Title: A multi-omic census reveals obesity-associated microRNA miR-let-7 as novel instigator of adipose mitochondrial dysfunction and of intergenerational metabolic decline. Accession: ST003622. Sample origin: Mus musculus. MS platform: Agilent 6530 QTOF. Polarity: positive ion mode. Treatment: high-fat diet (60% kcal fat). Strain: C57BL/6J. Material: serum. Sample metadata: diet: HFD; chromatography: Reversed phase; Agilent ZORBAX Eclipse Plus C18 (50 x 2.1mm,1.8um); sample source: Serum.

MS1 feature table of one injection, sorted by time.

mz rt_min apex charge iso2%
435.332 8.73 9.5e2 - -
304.299 8.73 7.0e2 - -
501.165 8.73 9.5e2 - -
361.222 8.73 7.6e2 - -
480.234 8.74 1.3e3 - -
383.206 8.74 1.3e3 - -
150.024 8.74 9.2e2 - -
452.387 8.74 7.2e2 - -
362.925 8.74 1.7e3 - -
408.365 8.74 6.9e2 - -
468.418 8.76 2.9e3 1 -
443.309 8.76 1.3e3 - -
178.121 8.76 6.9e2 - -
228.270 8.76 3.3e3 - -
405.301 8.76 1.2e3 - -
261.130 8.76 9.5e2 - -
1013.667 8.76 8.7e2 - -
100.183 8.76 6.9e2 - -
276.167 8.77 1.2e3 - -
485.190 8.77 1.5e3 - -
147.983 8.78 1.3e3 - -
598.628 8.78 8.9e2 - -
702.873 8.78 8.7e2 - -
469.407 8.78 8.2e2 - -
422.327 8.79 1.6e3 - -
217.107 8.79 1.2e3 - -
663.453 8.79 1.0e3 1 -
722.496 8.79 9.4e2 - -
770.853 8.79 7.8e2 - -
135.003 8.79 7.7e2 - -
810.557 8.79 7.3e2 - -
227.125 8.79 1.6e3 - -
876.650 8.79 8.7e2 - -
270.977 8.79 7.4e2 - -
273.170 8.79 6.9e2 - -
352.340 8.80 8.9e2 - -
229.272 8.80 8.4e2 - -
455.305 8.81 2.0e3 - -
943.991 8.81 1.3e3 1 -
158.966 8.82 1.2e3 - -
145.111 8.82 9.3e2 - -
304.299 8.82 7.6e2 - -
999.685 8.82 7.5e2 - -
983.706 8.83 8.8e2 - -
242.927 8.83 8.5e2 - -
540.443 8.83 7.7e2 - -
458.280 8.84 1.6e3 - -
121.139 8.84 1.2e3 - -
923.001 8.84 9.9e2 - -
496.422 8.84 7.1e2 - -
417.301 8.85 1.3e3 - -
452.516 8.85 1.2e3 - -
566.892 8.85 1.1e3 - -
150.027 8.85 1.1e3 - -
899.448 8.85 7.2e2 - -
452.392 8.86 7.8e2 - -
408.369 8.86 7.3e2 - -
722.506 8.86 1.0e3 - -
766.529 8.86 9.3e2 - -
349.236 8.86 9.1e2 - -
496.406 8.86 7.4e2 - -
273.168 8.86 7.2e2 - -
145.111 8.87 9.3e2 - -
182.189 8.88 1.3e3 - -
158.152 8.88 8.7e2 - -
145.984 8.89 2.4e3 - -
406.204 8.89 1.6e3 - -
702.863 8.89 9.0e2 - -
678.475 8.89 7.6e2 - -
485.186 8.90 1.0e3 - -
261.132 8.90 1.3e3 - -
810.545 8.90 8.0e2 - -
468.410 8.90 7.8e2 - -
425.212 8.91 1.5e3 - -
178.122 8.91 7.4e2 - -
998.688 8.91 7.3e2 - -
672.526 8.91 9.0e2 1 -
100.184 8.91 7.4e2 - -
114.066 8.92 1.3e3 - -
481.235 8.92 7.3e2 - -
628.501 8.92 1.3e3 1 -
678.469 8.92 8.4e2 - -
501.170 8.92 8.3e2 - -
273.166 8.92 7.3e2 - -
430.911 8.93 1.9e3 - -
362.924 8.93 1.7e3 - -
628.492 8.93 1.4e3 - -
943.976 8.93 1.4e3 - -
702.859 8.93 1.1e3 - -
304.294 8.93 7.6e2 - -
274.269 8.94 8.9e2 - -
383.203 8.94 7.0e2 - -
447.342 8.95 2.1e3 - -
485.190 8.95 1.7e3 - -
227.125 8.95 1.6e3 - -
455.304 8.95 2.2e3 - -
584.470 8.95 1.6e3 1 -
566.883 8.95 1.5e3 - -
121.140 8.95 1.0e3 - -
406.309 8.95 7.7e2 - -
685.429 8.95 7.0e2 - -
480.232 8.96 1.6e3 - -
391.281 8.96 1.5e3 - -
150.025 8.96 1.0e3 - -
294.174 8.96 8.4e2 - -
770.842 8.96 7.9e2 - -
184.985 8.96 7.6e2 - -
147.983 8.96 7.6e2 - -
147.075 8.96 7.5e2 - -
873.605 8.96 7.0e2 - -
859.599 8.96 3.7e3 1 -
406.199 8.96 1.8e3 - -
217.104 8.96 1.6e3 - -
435.333 8.96 1.0e3 - -
261.134 8.97 9.1e2 - -
242.927 8.97 8.3e2 - -
274.273 8.97 7.1e2 - -
434.334 8.98 4.3e3 - -
261.130 8.98 1.1e3 - -
999.682 8.98 9.2e2 1 -
722.503 8.98 7.1e2 1 -
468.401 8.98 7.1e2 - -
861.613 8.98 9.2e2 - -
100.185 8.98 8.8e2 - -
128.149 8.98 8.6e2 - -
147.077 8.98 8.2e2 - -
496.417 8.99 1.8e3 1 -
227.123 8.99 1.6e3 - -
122.094 8.99 1.6e3 - -
540.440 8.99 1.5e3 1 -
257.304 8.99 8.6e2 - -
429.304 8.99 7.4e2 - -
443.307 9.00 1.4e3 - -
393.297 9.00 7.1e2 - -
408.365 9.00 2.2e3 1 -
417.297 9.00 1.6e3 - -
100.155 9.00 1.4e3 - -
485.183 9.00 1.2e3 - -
452.388 9.01 1.9e3 - -
364.339 9.01 1.9e3 - -
369.296 9.01 1.8e3 - -
362.922 9.01 1.5e3 - -
663.446 9.01 1.3e3 - -
457.339 9.01 2.5e3 - -
257.300 9.01 9.7e2 - -
147.981 9.02 1.0e3 - -
899.433 9.02 1.0e3 - -
426.317 9.02 9.8e2 - -
923.004 9.03 9.3e2 - -
485.189 9.03 1.3e3 - -
294.935 9.03 9.2e2 - -
327.380 9.05 3.4e3 1 -
447.342 9.05 1.6e3 - -
702.864 9.05 8.6e2 - -
294.178 9.05 7.6e2 - -
458.273 9.05 1.4e3 - -
383.199 9.05 7.3e2 - -
342.374 9.06 1.2e3 - -
1013.674 9.06 9.5e2 1 -
406.204 9.07 1.6e3 - -
480.232 9.07 1.2e3 - -
184.984 9.07 1.1e3 - -
894.478 9.07 8.0e2 - -
999.694 9.07 7.4e2 - -
685.423 9.07 6.9e2 - -
342.370 9.08 1.7e3 - -
122.090 9.08 9.7e2 - -
352.334 9.08 8.5e2 - -
448.349 9.08 7.9e2 - -
103.130 9.08 1.2e3 - -
100.155 9.09 1.4e3 - -
158.151 9.09 8.6e2 - -
195.126 9.09 7.3e2 - -
294.939 9.09 8.6e2 - -
943.988 9.10 1.4e3 - -
501.167 9.10 9.0e2 - -
352.339 9.11 9.5e2 - -
485.185 9.11 1.1e3 - -
1013.656 9.11 1.1e3 - -
273.164 9.11 8.9e2 - -
434.335 9.12 3.3e3 - -
145.079 9.12 1.8e3 - -
426.308 9.12 9.2e2 - -
229.271 9.12 8.7e2 - -
368.419 9.12 8.3e2 - -
459.275 9.13 7.2e2 - -
251.047 9.13 9.3e2 - -
722.501 9.13 7.8e2 - -
304.298 9.13 7.1e2 - -
405.296 9.14 1.4e3 - -
941.692 9.14 7.1e2 - -
329.193 9.14 7.1e2 - -
1011.653 9.14 7.0e2 - -
239.148 9.14 7.3e2 - -
447.341 9.15 1.6e3 - -
501.157 9.15 1.0e3 - -
770.839 9.15 8.9e2 - -
448.341 9.15 8.5e2 - -
702.865 9.16 7.9e2 - -
434.332 9.16 3.4e3 - -
